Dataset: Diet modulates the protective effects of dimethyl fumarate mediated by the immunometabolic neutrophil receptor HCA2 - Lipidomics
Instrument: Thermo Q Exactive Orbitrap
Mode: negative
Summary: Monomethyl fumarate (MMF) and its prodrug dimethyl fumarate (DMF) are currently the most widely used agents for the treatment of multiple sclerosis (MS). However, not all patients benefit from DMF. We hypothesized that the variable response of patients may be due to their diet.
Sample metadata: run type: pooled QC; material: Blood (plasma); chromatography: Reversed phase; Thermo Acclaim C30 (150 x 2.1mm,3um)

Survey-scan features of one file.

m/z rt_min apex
1195.4468 6.94 1.5e5
958.5058 6.94 1.2e5
981.4561 6.94 1.1e5
818.4984 6.94 1.0e5
843.5191 6.94 8.8e4
1049.4448 6.94 8.1e4
1162.4627 6.94 7.4e4
1117.4307 6.94 6.9e4
845.4816 6.94 6.5e4
1141.4740 6.94 6.4e4
937.5135 6.94 6.1e4
709.5061 6.94 5.6e4
1073.4871 6.94 5.2e4
1185.4180 6.94 5.1e4
801.5385 6.94 4.9e4
1005.5013 6.94 4.7e4
1144.4484 6.94 4.5e4
866.5562 6.94 4.2e4
847.5921 6.94 4.0e4
1209.4620 6.94 4.0e4
915.4691 6.94 3.6e4
1516.8375 6.96 3.6e5
604.4620 6.96 1.9e5
890.5184 6.96 1.6e5
816.5407 6.96 1.3e5
762.5078 6.96 1.3e5
1289.7579 6.96 1.2e5
1094.4765 6.96 9.3e4
1026.4925 6.96 8.0e4
1584.8218 6.96 6.1e4
1172.4753 6.96 5.5e4
940.4860 6.96 5.1e4
1230.4456 6.96 4.8e4
868.5712 6.96 3.8e4
900.5262 6.99 2.8e5
968.5131 6.99 2.1e5
1036.5001 6.99 1.7e5
1472.8275 6.99 1.3e5
1104.4877 6.99 1.1e5
792.5394 6.99 4.2e4
1189.7560 7.02 3.9e5
858.4730 7.02 2.2e5
1062.4351 7.02 1.2e5
652.4561 7.02 1.1e5
806.4981 7.02 1.0e5
718.5475 7.02 8.8e4
1130.4215 7.02 7.0e4
1097.6970 7.02 6.6e4
993.4908 7.02 5.5e4
1097.4987 7.02 4.0e4
1232.4692 7.02 3.9e4
870.5856 7.02 3.8e4
1254.7666 7.06 3.8e5
790.4857 7.06 3.0e5
1574.7395 7.06 2.7e5
1227.7471 7.06 2.4e5
1305.7635 7.06 1.8e5
994.4477 7.06 1.5e5
1120.4965 7.06 1.2e5
1237.7753 7.06 1.1e5
481.4263 7.06 1.1e5
1321.7130 7.06 9.6e4
961.6049 7.06 9.6e4
925.5066 7.06 8.3e4
1353.6743 7.06 8.3e4
1486.9543 7.06 7.9e4
1319.7127 7.06 7.5e4
1061.4783 7.06 5.8e4
790.5276 7.06 4.4e4
712.4687 7.06 4.3e4
749.5459 7.08 4.1e5
966.5484 7.08 4.0e5
916.5338 7.08 2.9e5
984.5204 7.08 2.2e5
1034.5356 7.08 2.1e5
926.4616 7.08 1.5e5
1102.5241 7.08 1.2e5
838.5412 7.08 1.2e5
1354.7841 7.08 9.6e4
768.4824 7.08 9.5e4
1473.2596 7.08 9.2e4
1305.6962 7.08 8.4e4
1170.5116 7.08 7.6e4
1188.4827 7.08 7.0e4
817.5411 7.08 6.3e4
1239.7812 7.08 5.9e4
941.4846 7.08 4.6e4
618.4770 7.12 4.5e5
689.5242 7.12 1.8e5
1007.4717 7.12 9.6e4
843.5029 7.12 8.8e4
819.5172 7.12 7.9e4
600.4666 7.12 6.7e4
1515.0902 7.12 5.3e4
1143.4463 7.12 4.7e4
409.3108 7.12 3.5e4
949.5130 7.17 5.8e5
1017.5011 7.17 4.3e5
1085.4880 7.17 3.0e5
918.5461 7.17 1.9e5
